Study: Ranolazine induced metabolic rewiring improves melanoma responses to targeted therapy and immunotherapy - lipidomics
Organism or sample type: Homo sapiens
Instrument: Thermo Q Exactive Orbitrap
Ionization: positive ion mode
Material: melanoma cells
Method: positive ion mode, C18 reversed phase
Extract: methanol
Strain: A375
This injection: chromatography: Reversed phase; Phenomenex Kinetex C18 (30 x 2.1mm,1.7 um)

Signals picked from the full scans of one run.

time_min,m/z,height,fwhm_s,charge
0.13,463.1310,1.3e4,5,-
0.16,263.2372,1.4e4,5,-
0.24,240.8596,2.7e5,12,-
0.26,482.7616,3.1e5,6,-
0.26,462.8411,2.9e5,7,-
0.30,204.9674,2.7e5,5,-
0.32,306.8886,3.0e5,6,-
0.32,582.9947,2.9e5,12,-
0.32,266.8780,2.8e5,8,-
0.32,358.8215,2.8e5,12,-
0.34,302.1444,2.4e5,20,-
0.36,175.1191,1.9e5,15,-
0.38,376.1554,2.4e5,5,-
0.38,444.2381,1.6e5,10,-
0.40,128.1073,2.2e5,137,-
0.40,329.0065,1.0e5,15,-
0.40,317.1152,8.0e4,18,-
0.40,747.0002,7.6e4,9,-
0.42,230.9642,1.3e5,6,-
0.42,186.9885,8.4e4,6,-
0.42,239.0892,6.9e4,20,-
0.42,390.9934,5.2e4,9,-
0.44,184.0736,2.4e5,37,-
0.44,273.1674,1.7e5,20,-
0.44,344.9846,1.5e5,18,-
0.44,399.1907,1.3e5,5,-
0.44,208.9823,7.8e4,13,-
0.44,329.1576,7.1e4,15,-
0.44,293.1361,6.7e4,20,-
0.44,426.9881,6.2e4,13,-
0.44,267.1207,5.8e4,20,-
0.44,277.1050,5.6e4,15,-
0.44,331.2091,5.6e4,14,-
0.44,597.9314,5.6e4,5,-
0.44,556.9961,4.7e4,6,-
0.46,335.1255,1.4e5,18,-
0.46,262.9817,1.3e5,22,-
0.46,299.2218,8.7e4,8,-
0.46,251.1255,7.5e4,15,-
0.46,181.1311,4.1e4,14,-
0.46,365.1368,3.8e4,13,-
0.49,435.1689,1.7e5,9,1
0.49,331.2848,1.4e5,44,-
0.49,377.1156,9.8e4,8,-
0.49,309.1677,4.9e4,18,-
0.49,299.1105,4.5e4,17,-
0.49,291.1935,3.9e4,10,-
0.49,175.0344,3.6e4,14,-
0.51,261.1100,9.2e4,19,-
0.51,295.1521,7.1e4,17,-
0.51,233.0788,6.9e4,15,-
0.51,367.1726,5.0e4,14,-
0.51,328.8529,4.0e4,8,-
0.51,222.0055,3.7e4,15,-
0.51,287.1472,3.1e4,15,-
0.51,156.0423,3.0e4,5,-
0.53,359.3159,8.6e4,45,-
0.53,140.0684,6.0e4,20,-
0.53,311.1469,5.7e4,18,-
0.53,223.0962,4.3e4,6,-
0.53,397.1840,2.7e4,16,-
0.55,337.1989,6.1e4,20,-
0.55,168.1360,4.0e4,17,-
0.55,170.0944,3.7e4,18,-
0.55,315.1799,2.7e4,54,-
0.55,336.1291,2.7e4,12,-
0.55,321.1313,2.3e4,16,-
0.57,313.2378,9.1e4,12,-
0.57,173.0783,4.6e4,18,-
0.57,473.2655,4.2e4,6,-
0.57,230.1756,2.7e4,78,-
0.57,126.0893,2.3e4,14,-
0.57,383.1685,2.2e4,13,-
0.59,188.1760,1.4e5,28,-
0.61,594.1615,8.8e4,7,-
0.61,272.2588,5.0e4,9,-
0.61,428.0374,4.2e4,40,-
0.61,180.1473,2.2e4,16,-
0.61,167.0707,1.9e4,56,-
0.61,389.2286,1.7e4,5,-
0.64,521.2293,2.6e5,8,1
0.64,501.1316,6.2e4,8,-
0.64,480.2025,4.6e4,8,-
0.64,190.0502,2.5e4,69,-
0.64,463.1759,2.4e4,5,-
0.64,391.8490,2.0e4,18,-
0.64,249.2055,1.9e4,8,-
0.66,227.2234,1.7e5,30,1
0.66,156.0790,2.0e4,10,-
0.68,512.0629,1.3e5,8,1
0.68,494.0732,4.1e4,8,-
0.70,528.0366,2.7e4,8,-
0.70,142.1230,2.3e4,77,-
0.72,212.1650,1.7e4,21,-
0.74,348.0711,3.7e4,65,-
0.74,502.8260,3.4e4,31,-
0.74,301.2856,2.5e4,8,-
0.74,156.1023,2.4e4,79,-
0.74,489.8268,2.1e4,14,-
0.77,369.8672,4.5e4,45,-
